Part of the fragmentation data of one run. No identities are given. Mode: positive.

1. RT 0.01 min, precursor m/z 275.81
mass/charge & Intensity \\
270.316 & 27 \\
263.762 & 38 \\
259.100 & 15 \\
257.227 & 69 \\
252.803 & 100 \\
247.006 & 31 \\
240.011 & 20 \\
231.114 & 15 \\
230.022 & 27 \\
216.041 & 12 \\

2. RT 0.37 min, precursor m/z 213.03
mass/charge & Intensity \\
195.116 & 100 \\
185.022 & 11 \\
171.170 & 20 \\
154.833 & 6 \\
137.095 & 7 \\
135.158 & 15 \\
112.944 & 10 \\
109.950 & 11 \\
109.114 & 18 \\
98.883 & 11 \\

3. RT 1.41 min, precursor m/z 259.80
mass/charge & Intensity \\
244.121 & 13 \\
242.892 & 100 \\
242.264 & 27 \\
241.001 & 21 \\
203.925 & 10 \\
203.251 & 9 \\
199.051 & 21 \\
185.220 & 5 \\
175.157 & 53 \\
145.032 & 5 \\

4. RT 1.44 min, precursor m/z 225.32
mass/charge & Intensity \\
207.106 & 100 \\
189.190 & 18 \\
179.019 & 26 \\
168.083 & 9 \\
162.040 & 11 \\
153.100 & 16 \\
151.073 & 16 \\
147.147 & 20 \\
123.145 & 10 \\
105.026 & 40 \\

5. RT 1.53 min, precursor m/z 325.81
mass/charge & Intensity \\
308.292 & 28 \\
307.311 & 100 \\
280.089 & 19 \\
268.974 & 9 \\
262.020 & 37 \\
256.299 & 11 \\
236.133 & 15 \\
209.826 & 20 \\
166.064 & 11 \\
164.859 & 67 \\

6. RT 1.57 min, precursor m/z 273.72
mass/charge & Intensity \\
260.717 & 7 \\
255.157 & 47 \\
245.749 & 10 \\
238.051 & 12 \\
229.149 & 12 \\
215.185 & 47 \\
206.016 & 100 \\
205.203 & 41 \\
202.101 & 8 \\
91.001 & 34 \\

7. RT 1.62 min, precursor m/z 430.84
mass/charge & Intensity \\
362.650 & 100 \\
294.726 & 17 \\
226.836 & 11 \\

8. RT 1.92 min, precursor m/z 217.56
mass/charge & Intensity \\
208.839 & 16 \\
199.063 & 100 \\
173.098 & 57 \\
160.901 & 26 \\
155.109 & 84 \\
147.046 & 29 \\
130.977 & 14 \\
128.942 & 18 \\
111.069 & 15 \\
91.062 & 15 \\

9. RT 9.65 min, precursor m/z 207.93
mass/charge & Intensity \\
201.187 & 37 \\
185.033 & 62 \\
180.035 & 22 \\
164.858 & 15 \\
152.004 & 100 \\
134.082 & 34 \\
121.985 & 32 \\
109.991 & 13 \\
105.114 & 49 \\

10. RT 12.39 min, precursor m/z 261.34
mass/charge & Intensity \\
243.148 & 100 \\
234.222 & 19 \\
233.203 & 16 \\
229.159 & 24 \\
215.255 & 17 \\
208.196 & 14 \\
194.856 & 18 \\
185.140 & 29 \\
168.916 & 34 \\
149.149 & 23 \\

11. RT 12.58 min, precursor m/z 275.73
mass/charge & Intensity \\
266.949 & 100 \\
257.095 & 28 \\
252.884 & 16 \\
245.070 & 10 \\
215.164 & 10 \\
193.852 & 12 \\
188.136 & 22 \\
175.862 & 14 \\
162.089 & 12 \\
160.091 & 15 \\

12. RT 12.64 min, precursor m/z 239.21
mass/charge & Intensity \\
221.181 & 43 \\
210.965 & 84 \\
207.173 & 53 \\
185.854 & 22 \\
183.016 & 33 \\
177.146 & 17 \\
168.160 & 21 \\
167.063 & 15 \\
163.086 & 100 \\
132.939 & 19 \\

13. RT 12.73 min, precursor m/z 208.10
mass/charge & Intensity \\
200.153 & 14 \\
190.091 & 15 \\
185.108 & 48 \\
180.138 & 100 \\
178.938 & 4 \\
166.129 & 9 \\
147.094 & 7 \\
131.958 & 5 \\
124.076 & 6 \\
88.118 & 5 \\

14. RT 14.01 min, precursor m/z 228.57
mass/charge & Intensity \\
211.094 & 72 \\
210.181 & 62 \\
193.086 & 100 \\
175.080 & 62 \\
151.052 & 6 \\
108.990 & 4 \\
97.015 & 6 \\
94.950 & 4 \\

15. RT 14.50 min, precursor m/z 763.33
mass/charge & Intensity \\
745.315 & 100 \\
727.239 & 80 \\
709.410 & 70 \\
691.230 & 96 \\
673.409 & 74 \\
672.792 & 9 \\
655.417 & 52 \\
654.680 & 7 \\
637.244 & 23 \\
619.379 & 13 \\

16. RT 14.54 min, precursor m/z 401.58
mass/charge & Intensity \\
392.304 & 15 \\
383.441 & 81 \\
374.425 & 100 \\
365.930 & 6 \\
365.317 & 21 \\
352.423 & 9 \\
343.239 & 5 \\
336.306 & 14 \\
327.388 & 13 \\
318.178 & 6 \\

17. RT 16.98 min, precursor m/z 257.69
mass/charge & Intensity \\
240.258 & 10 \\
239.239 & 7 \\
213.241 & 4 \\
103.069 & 13 \\
101.963 & 17 \\
88.955 & 34 \\
87.930 & 100 \\

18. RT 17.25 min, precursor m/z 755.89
mass/charge & Intensity \\
738.564 & 16 \\
696.858 & 30 \\
696.183 & 61 \\
659.691 & 100 \\
659.074 & 51 \\
599.453 & 25 \\
496.053 & 34 \\
480.283 & 14 \\
479.214 & 36 \\
478.333 & 23 \\

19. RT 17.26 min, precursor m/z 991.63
mass/charge & Intensity \\
973.595 & 49 \\
964.642 & 45 \\
963.577 & 95 \\
921.549 & 32 \\
906.519 & 57 \\
905.513 & 100 \\
890.543 & 39 \\
864.492 & 37 \\
860.586 & 38 \\
838.538 & 50 \\

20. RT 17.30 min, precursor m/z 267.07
mass/charge & Intensity \\
249.074 & 5 \\
210.897 & 100 \\
154.884 & 20 \\
98.974 & 18 \\

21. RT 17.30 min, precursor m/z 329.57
mass/charge & Intensity \\
302.333 & 40 \\
291.137 & 58 \\
285.069 & 38 \\
268.156 & 100 \\
266.280 & 52 \\
259.289 & 31 \\
252.005 & 40 \\
249.113 & 51 \\
245.025 & 96 \\
194.767 & 35 \\

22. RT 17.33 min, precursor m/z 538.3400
mass/charge & Intensity \\
528.128 & 5 \\
520.481 & 20 \\
478.130 & 100 \\
476.556 & 7 \\
405.141 & 17 \\

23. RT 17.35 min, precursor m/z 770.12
mass/charge & Intensity \\
752.705 & 30 \\
751.480 & 14 \\
713.446 & 27 \\
695.315 & 19 \\
689.744 & 17 \\
663.264 & 76 \\
662.266 & 100 \\
604.602 & 23 \\
478.060 & 25 \\
275.121 & 13 \\

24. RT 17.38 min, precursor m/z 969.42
mass/charge & Intensity \\
951.553 & 100 \\
925.482 & 14 \\
842.333 & 12 \\
828.373 & 6 \\
753.241 & 10 \\
672.333 & 5 \\
667.383 & 9 \\
649.533 & 4 \\
592.166 & 26 \\

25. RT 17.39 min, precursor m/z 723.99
mass/charge & Intensity \\
706.511 & 27 \\
705.285 & 30 \\
679.474 & 35 \\
678.397 & 17 \\
663.387 & 15 \\
404.874 & 22 \\
390.817 & 25 \\
389.956 & 100 \\
381.406 & 49 \\
352.816 & 18 \\

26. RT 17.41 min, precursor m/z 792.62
mass/charge & Intensity \\
760.501 & 7 \\
749.542 & 37 \\
748.535 & 100 \\
736.537 & 10 \\
692.576 & 4 \\
410.320 & 10 \\

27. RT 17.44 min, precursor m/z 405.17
mass/charge & Intensity \\
395.973 & 16 \\
388.842 & 39 \\
384.022 & 6 \\
382.980 & 100 \\
379.997 & 8 \\
366.740 & 9 \\
324.275 & 8 \\

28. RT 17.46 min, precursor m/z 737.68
mass/charge & Intensity \\
719.271 & 7 \\
694.575 & 21 \\
693.543 & 95 \\
692.558 & 100 \\
663.312 & 5 \\
662.516 & 9 \\
478.193 & 4 \\
404.902 & 98 \\
382.794 & 13 \\
354.245 & 10 \\

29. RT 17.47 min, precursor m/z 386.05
mass/charge & Intensity \\
376.665 & 29 \\
368.450 & 100 \\
364.866 & 24 \\
350.334 & 8 \\
349.239 & 6 \\
346.178 & 16 \\
314.347 & 14 \\
312.116 & 13 \\
247.095 & 6 \\
230.745 & 14 \\

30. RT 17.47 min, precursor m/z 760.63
mass/charge & Intensity \\
717.538 & 36 \\
716.510 & 100 \\
705.654 & 4 \\
704.558 & 13 \\
660.534 & 4 \\
631.426 & 7 \\
588.482 & 10 \\
587.534 & 31 \\
543.526 & 6 \\
378.326 & 7 \\

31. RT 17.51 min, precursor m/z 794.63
mass/charge & Intensity \\
761.560 & 6 \\
751.669 & 4 \\
750.553 & 33 \\
749.676 & 100 \\
749.018 & 18 \\
411.343 & 8 \\
410.357 & 8 \\

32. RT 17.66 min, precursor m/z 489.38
mass/charge & Intensity \\
457.438 & 13 \\
455.691 & 11 \\
378.286 & 10 \\
328.123 & 14 \\
215.146 & 100 \\
186.869 & 12 \\
171.019 & 15 \\

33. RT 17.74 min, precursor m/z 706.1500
mass/charge & Intensity \\
688.371 & 6 \\
661.549 & 22 \\
658.815 & 5 \\
603.562 & 5 \\
408.267 & 9 \\
407.260 & 11 \\
406.369 & 100 \\

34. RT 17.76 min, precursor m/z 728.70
mass/charge & Intensity \\
685.490 & 7 \\
684.512 & 20 \\
632.472 & 27 \\
631.481 & 100 \\
587.531 & 11 \\

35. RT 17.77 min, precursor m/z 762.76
mass/charge & Intensity \\
719.557 & 5 \\
718.554 & 24 \\
717.634 & 100 \\
716.838 & 11 \\
632.587 & 6 \\
379.331 & 5 \\
378.311 & 6 \\

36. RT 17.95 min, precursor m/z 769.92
mass/charge & Intensity \\
756.118 & 7 \\
710.467 & 12 \\
709.377 & 63 \\
673.491 & 7 \\
672.568 & 100 \\
671.604 & 33 \\
628.281 & 5 \\
612.566 & 11 \\
611.492 & 7 \\
496.155 & 6 \\

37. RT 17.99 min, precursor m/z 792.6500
mass/charge & Intensity \\
760.553 & 6 \\
749.565 & 25 \\
748.591 & 100 \\
410.280 & 12 \\

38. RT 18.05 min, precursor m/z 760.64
mass/charge & Intensity \\
728.458 & 7 \\
717.550 & 36 \\
716.562 & 100 \\
378.285 & 10 \\

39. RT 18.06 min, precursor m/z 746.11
mass/charge & Intensity \\
715.390 & 71 \\
697.645 & 100 \\
632.925 & 33 \\
617.116 & 52 \\
536.114 & 51 \\
476.057 & 37 \\
447.175 & 38 \\
412.775 & 32 \\
411.877 & 40 \\
382.675 & 41 \\

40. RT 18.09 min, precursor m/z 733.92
mass/charge & Intensity \\
693.616 & 7 \\
692.422 & 28 \\
681.264 & 6 \\
675.632 & 12 \\
674.555 & 67 \\
673.351 & 100 \\
653.341 & 10 \\
632.389 & 6 \\
613.583 & 5 \\
561.418 & 13 \\

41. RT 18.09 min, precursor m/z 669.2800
mass/charge & Intensity \\
647.117 & 18 \\
625.734 & 8 \\
624.223 & 32 \\
620.554 & 20 \\
579.282 & 25 \\
523.932 & 81 \\
463.922 & 100 \\
438.293 & 8 \\
354.394 & 11 \\
282.186 & 55 \\

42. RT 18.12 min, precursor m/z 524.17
mass/charge & Intensity \\
505.895 & 21 \\
464.067 & 100 \\
440.351 & 25 \\
386.966 & 48 \\
374.191 & 45 \\
372.314 & 17 \\
354.299 & 30 \\
342.378 & 28 \\
331.211 & 25 \\
325.387 & 95 \\

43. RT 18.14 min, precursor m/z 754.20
mass/charge & Intensity \\
728.318 & 10 \\
724.554 & 12 \\
723.896 & 39 \\
723.269 & 20 \\
705.591 & 100 \\
704.803 & 55 \\
615.452 & 23 \\
496.113 & 13 \\
478.192 & 18 \\
464.330 & 26 \\

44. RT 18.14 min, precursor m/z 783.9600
mass/charge & Intensity \\
765.470 & 28 \\
736.135 & 39 \\
724.367 & 32 \\
687.500 & 42 \\
619.619 & 23 \\
537.472 & 42 \\
478.097 & 30 \\
411.907 & 100 \\
407.491 & 27 \\
395.897 & 23 \\

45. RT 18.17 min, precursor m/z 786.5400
mass/charge & Intensity \\
727.475 & 30 \\
726.463 & 92 \\
692.518 & 21 \\
691.377 & 70 \\
674.479 & 21 \\
673.450 & 100 \\
672.445 & 84 \\
561.416 & 14 \\
560.320 & 49 \\
500.227 & 18 \\

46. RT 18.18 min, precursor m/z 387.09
mass/charge & Intensity \\
357.873 & 4 \\
356.916 & 100 \\
347.239 & 12 \\
346.392 & 8 \\
338.336 & 65 \\
308.324 & 5 \\

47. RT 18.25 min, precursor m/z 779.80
mass/charge & Intensity \\
749.300 & 21 \\
736.749 & 12 \\
735.567 & 41 \\
730.286 & 12 \\
720.678 & 23 \\
719.578 & 43 \\
718.889 & 11 \\
413.042 & 11 \\
411.996 & 100 \\
390.015 & 24 \\

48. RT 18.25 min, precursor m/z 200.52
mass/charge & Intensity \\
144.012 & 8 \\
130.078 & 13 \\
115.995 & 33 \\
102.074 & 85 \\
99.950 & 7 \\
87.954 & 100 \\
73.933 & 15 \\

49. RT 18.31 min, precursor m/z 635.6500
mass/charge & Intensity \\
617.425 & 41 \\
592.583 & 14 \\
591.512 & 100 \\
590.714 & 20 \\
573.555 & 11 \\
478.422 & 21 \\
477.410 & 12 \\
407.249 & 13 \\
406.252 & 12 \\
252.130 & 8 \\

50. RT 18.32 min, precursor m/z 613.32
mass/charge & Intensity \\
595.413 & 43 \\
580.353 & 19 \\
570.627 & 15 \\
516.532 & 19 \\
483.697 & 62 \\
466.171 & 62 \\
463.467 & 16 \\
284.257 & 31 \\
283.293 & 65 \\
282.342 & 100 \\

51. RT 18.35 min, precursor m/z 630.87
mass/charge & Intensity \\
622.186 & 16 \\
621.508 & 27 \\
609.186 & 79 \\
608.417 & 100 \\
605.312 & 15 \\
600.239 & 7 \\
599.483 & 12 \\
516.598 & 7 \\
439.513 & 22 \\
325.294 & 11 \\

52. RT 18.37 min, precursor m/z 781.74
mass/charge & Intensity \\
722.459 & 100 \\
721.166 & 16 \\
708.527 & 87 \\
685.495 & 94 \\
625.503 & 40 \\
611.556 & 22 \\
412.958 & 12 \\
411.792 & 18 \\
397.050 & 12 \\
360.373 & 26 \\

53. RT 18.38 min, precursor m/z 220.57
mass/charge & Intensity \\
205.103 & 20 \\
204.109 & 100 \\
203.232 & 21 \\
202.144 & 31 \\
164.177 & 7 \\

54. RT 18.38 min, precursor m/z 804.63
mass/charge & Intensity \\
772.524 & 8 \\
745.634 & 40 \\
744.539 & 100 \\
394.336 & 11 \\

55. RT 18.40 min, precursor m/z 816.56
mass/charge & Intensity \\
784.483 & 7 \\
757.542 & 39 \\
756.570 & 100 \\
394.279 & 10 \\

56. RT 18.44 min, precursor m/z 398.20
mass/charge & Intensity \\
390.092 & 37 \\
382.236 & 55 \\
380.352 & 99 \\
377.010 & 87 \\
368.357 & 37 \\
367.726 & 47 \\
365.816 & 68 \\
362.067 & 100 \\
269.181 & 61 \\
244.280 & 39 \\

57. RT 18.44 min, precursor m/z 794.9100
mass/charge & Intensity \\
750.555 & 15 \\
536.155 & 61 \\
535.477 & 26 \\
476.183 & 100 \\
363.053 & 6 \\

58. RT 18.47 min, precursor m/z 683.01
mass/charge & Intensity \\
664.639 & 9 \\
645.438 & 17 \\
598.665 & 29 \\
597.485 & 21 \\
593.217 & 100 \\
557.491 & 10 \\
474.321 & 6 \\
437.510 & 7 \\
434.849 & 14 \\
375.042 & 6 \\

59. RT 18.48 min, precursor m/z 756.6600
mass/charge & Intensity \\
725.571 & 20 \\
724.550 & 12 \\
697.486 & 27 \\
696.497 & 78 \\
660.578 & 27 \\
659.435 & 100 \\
600.527 & 7 \\
599.444 & 18 \\
538.131 & 8 \\
394.322 & 6 \\

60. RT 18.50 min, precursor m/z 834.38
mass/charge & Intensity \\
816.430 & 23 \\
802.400 & 100 \\
784.395 & 7 \\
775.559 & 6 \\
774.526 & 8 \\
760.545 & 7 \\
732.435 & 9 \\
698.524 & 5 \\
690.452 & 26 \\

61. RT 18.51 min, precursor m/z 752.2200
mass/charge & Intensity \\
593.300 & 12 \\
510.213 & 7 \\
410.882 & 100 \\
410.026 & 12 \\
394.881 & 5 \\
380.869 & 8 \\
365.073 & 6 \\

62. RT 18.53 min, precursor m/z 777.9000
mass/charge & Intensity \\
760.344 & 12 \\
745.456 & 9 \\
734.693 & 40 \\
733.487 & 100 \\
732.415 & 17 \\
711.143 & 9 \\
701.531 & 9 \\
518.585 & 15 \\
410.690 & 50 \\
364.822 & 17 \\

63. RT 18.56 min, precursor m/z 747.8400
mass/charge & Intensity \\
729.456 & 15 \\
704.504 & 41 \\
703.478 & 100 \\
687.596 & 28 \\
620.339 & 24 \\
619.443 & 74 \\
476.366 & 16 \\
466.326 & 13 \\
410.959 & 14 \\
365.126 & 31 \\

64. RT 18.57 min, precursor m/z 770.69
mass/charge & Intensity \\
711.516 & 30 \\
710.511 & 85 \\
674.469 & 28 \\
673.484 & 100 \\
614.552 & 6 \\
613.518 & 18 \\

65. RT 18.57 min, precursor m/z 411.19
mass/charge & Intensity \\
394.783 & 100 \\
381.434 & 36 \\
380.747 & 89 \\
364.978 & 29 \\

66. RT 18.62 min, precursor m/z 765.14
mass/charge & Intensity \\
746.734 & 100 \\
720.798 & 23 \\
712.626 & 41 \\
705.256 & 50 \\
410.949 & 21 \\
395.906 & 34 \\
390.312 & 32 \\
389.125 & 29 \\
388.446 & 22 \\
365.196 & 26 \\

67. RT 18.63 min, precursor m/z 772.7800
mass/charge & Intensity \\
712.391 & 67 \\
675.480 & 100 \\
674.650 & 39 \\
673.679 & 6 \\
615.484 & 12 \\
614.519 & 5 \\

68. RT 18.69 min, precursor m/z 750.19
mass/charge & Intensity \\
731.141 & 7 \\
690.035 & 8 \\
539.154 & 100 \\
538.502 & 26 \\
537.842 & 56 \\
479.275 & 64 \\
478.379 & 59 \\
450.337 & 8 \\
366.202 & 6 \\
281.996 & 22 \\

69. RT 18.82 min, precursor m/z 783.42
mass/charge & Intensity \\
753.590 & 15 \\
742.491 & 7 \\
735.215 & 9 \\
710.471 & 5 \\
630.247 & 5 \\
629.277 & 12 \\
478.194 & 15 \\
410.444 & 10 \\
409.799 & 100 \\
379.686 & 17 \\

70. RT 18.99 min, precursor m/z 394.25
mass/charge & Intensity \\
385.423 & 5 \\
384.781 & 11 \\
364.864 & 10 \\
363.915 & 100 \\
357.350 & 7 \\
355.174 & 7 \\
354.277 & 7 \\
346.366 & 6 \\
315.386 & 7 \\

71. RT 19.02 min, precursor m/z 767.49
mass/charge & Intensity \\
742.275 & 14 \\
738.105 & 14 \\
737.375 & 28 \\
719.049 & 100 \\
689.069 & 18 \\
670.325 & 5 \\
629.381 & 20 \\
478.183 & 16 \\
450.366 & 5 \\
393.788 & 17 \\

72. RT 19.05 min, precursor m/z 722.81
mass/charge & Intensity \\
704.292 & 22 \\
677.921 & 8 \\
644.360 & 6 \\
496.215 & 100 \\
495.555 & 22 \\
478.341 & 52 \\
477.741 & 13 \\
452.153 & 23 \\
409.729 & 5 \\
282.185 & 10 \\

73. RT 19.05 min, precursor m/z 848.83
mass/charge & Intensity \\
789.611 & 9 \\
788.588 & 26 \\
775.672 & 38 \\
774.601 & 100 \\
410.316 & 12 \\

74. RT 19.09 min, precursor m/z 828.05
mass/charge & Intensity \\
809.252 & 18 \\
552.972 & 100 \\
551.988 & 57 \\
545.803 & 9 \\
493.229 & 25 \\
492.336 & 8 \\
479.292 & 93 \\
478.166 & 65 \\
283.123 & 9 \\
282.193 & 13 \\

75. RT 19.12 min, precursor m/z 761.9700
mass/charge & Intensity \\
732.012 & 18 \\
724.928 & 9 \\
718.435 & 22 \\
717.538 & 100 \\
712.147 & 11 \\
705.356 & 11 \\
683.227 & 10 \\
633.102 & 10 \\
474.507 & 12 \\
432.737 & 14 \\

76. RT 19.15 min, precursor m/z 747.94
mass/charge & Intensity \\
738.022 & 5 \\
704.708 & 29 \\
703.539 & 100 \\
702.419 & 13 \\
647.303 & 5 \\
645.399 & 5 \\
574.281 & 7 \\
535.759 & 5 \\
478.238 & 11 \\
402.118 & 8 \\

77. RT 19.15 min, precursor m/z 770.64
mass/charge & Intensity \\
711.501 & 17 \\
710.504 & 47 \\
674.473 & 28 \\
673.479 & 100 \\
613.520 & 13 \\

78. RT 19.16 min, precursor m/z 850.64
mass/charge & Intensity \\
817.510 & 5 \\
790.602 & 6 \\
789.548 & 23 \\
777.709 & 5 \\
776.595 & 26 \\
775.650 & 100 \\
774.792 & 13 \\
411.361 & 6 \\
410.303 & 7 \\

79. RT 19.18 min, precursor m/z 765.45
mass/charge & Intensity \\
748.418 & 18 \\
736.521 & 27 \\
691.535 & 20 \\
690.856 & 51 \\
689.674 & 17 \\
613.655 & 17 \\
563.584 & 21 \\
497.138 & 100 \\
495.960 & 80 \\
478.367 & 24 \\

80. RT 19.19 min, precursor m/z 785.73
mass/charge & Intensity \\
726.576 & 9 \\
725.541 & 19 \\
724.930 & 4 \\
712.564 & 17 \\
711.536 & 71 \\
710.693 & 11 \\
689.455 & 26 \\
688.502 & 100 \\
687.673 & 25 \\
614.504 & 14 \\

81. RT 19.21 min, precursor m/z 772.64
mass/charge & Intensity \\
713.484 & 6 \\
712.501 & 84 \\
711.568 & 43 \\
710.692 & 7 \\
675.480 & 100 \\
674.545 & 92 \\
673.661 & 18 \\
615.515 & 11 \\
614.511 & 10 \\

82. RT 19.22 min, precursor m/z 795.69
mass/charge & Intensity \\
752.224 & 35 \\
751.468 & 91 \\
749.498 & 71 \\
710.581 & 45 \\
699.571 & 65 \\
540.091 & 87 \\
539.132 & 67 \\
496.318 & 100 \\
495.661 & 71 \\
479.451 & 65 \\

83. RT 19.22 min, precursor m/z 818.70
mass/charge & Intensity \\
786.491 & 7 \\
759.604 & 37 \\
758.555 & 100 \\
743.574 & 9 \\
689.506 & 6 \\
688.529 & 22 \\
687.643 & 5 \\
394.257 & 9 \\

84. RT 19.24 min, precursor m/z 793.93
mass/charge & Intensity \\
762.613 & 17 \\
761.586 & 18 \\
750.482 & 29 \\
749.714 & 100 \\
749.089 & 28 \\
744.633 & 25 \\
733.642 & 31 \\
538.016 & 74 \\
478.102 & 58 \\
419.168 & 31 \\

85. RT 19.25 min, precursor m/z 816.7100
mass/charge & Intensity \\
757.551 & 5 \\
756.556 & 14 \\
743.520 & 14 \\
742.579 & 40 \\
688.480 & 29 \\
687.534 & 100 \\
673.546 & 6 \\
613.509 & 12 \\

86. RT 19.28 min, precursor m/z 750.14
mass/charge & Intensity \\
731.498 & 69 \\
719.438 & 51 \\
706.588 & 26 \\
695.556 & 25 \\
588.168 & 27 \\
539.075 & 100 \\
479.413 & 65 \\
478.292 & 67 \\
468.345 & 33 \\
389.333 & 26 \\

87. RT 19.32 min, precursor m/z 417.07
mass/charge & Intensity \\
401.819 & 8 \\
387.356 & 7 \\
386.751 & 22 \\
380.460 & 27 \\
379.853 & 86 \\
364.388 & 7 \\
363.350 & 7 \\
361.419 & 5 \\
352.347 & 100 \\
315.186 & 6 \\

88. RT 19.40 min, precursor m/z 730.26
mass/charge & Intensity \\
689.556 & 15 \\
664.942 & 11 \\
655.172 & 12 \\
579.826 & 14 \\
536.285 & 22 \\
476.331 & 13 \\
417.794 & 36 \\
417.027 & 100 \\
380.093 & 20 \\
357.975 & 13 \\

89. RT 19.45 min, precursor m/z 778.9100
mass/charge & Intensity \\
664.454 & 16 \\
645.676 & 16 \\
523.192 & 17 \\
497.425 & 46 \\
433.821 & 12 \\
432.961 & 12 \\
405.650 & 28 \\
404.983 & 100 \\
400.971 & 49 \\
366.866 & 27 \\

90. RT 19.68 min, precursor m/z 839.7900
mass/charge & Intensity \\
810.491 & 27 \\
801.352 & 23 \\
796.266 & 31 \\
793.416 & 20 \\
771.994 & 14 \\
771.280 & 100 \\
646.584 & 31 \\
645.163 & 33 \\
634.507 & 16 \\
478.364 & 18 \\

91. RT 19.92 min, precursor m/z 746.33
mass/charge & Intensity \\
728.675 & 29 \\
727.958 & 48 \\
709.298 & 24 \\
701.607 & 81 \\
690.978 & 19 \\
687.607 & 100 \\
474.292 & 26 \\
417.886 & 30 \\
293.140 & 21 \\
236.232 & 22 \\

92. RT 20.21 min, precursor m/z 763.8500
mass/charge & Intensity \\
746.643 & 45 \\
745.435 & 55 \\
744.493 & 29 \\
727.280 & 67 \\
709.520 & 100 \\
699.147 & 32 \\
673.339 & 18 \\
496.511 & 47 \\
483.521 & 38 \\
338.144 & 18 \\

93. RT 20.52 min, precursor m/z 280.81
mass/charge & Intensity \\
264.239 & 20 \\
263.170 & 100 \\
246.193 & 11 \\
245.164 & 59 \\
198.097 & 4 \\
170.045 & 6 \\
165.098 & 5 \\
156.166 & 6 \\

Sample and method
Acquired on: LTQ Advantage Max spectrometer
Study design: Purified secondary metabolites from marine cyanobacteria were analysed by mass spectrometry, apparently as reference spectra for a molecular networking library. The runs are individual compounds, not a comparative experiment.
Run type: standard
Method: LTQ Advantage Max
Dataset: Cyanobacteria, secondary metabolites
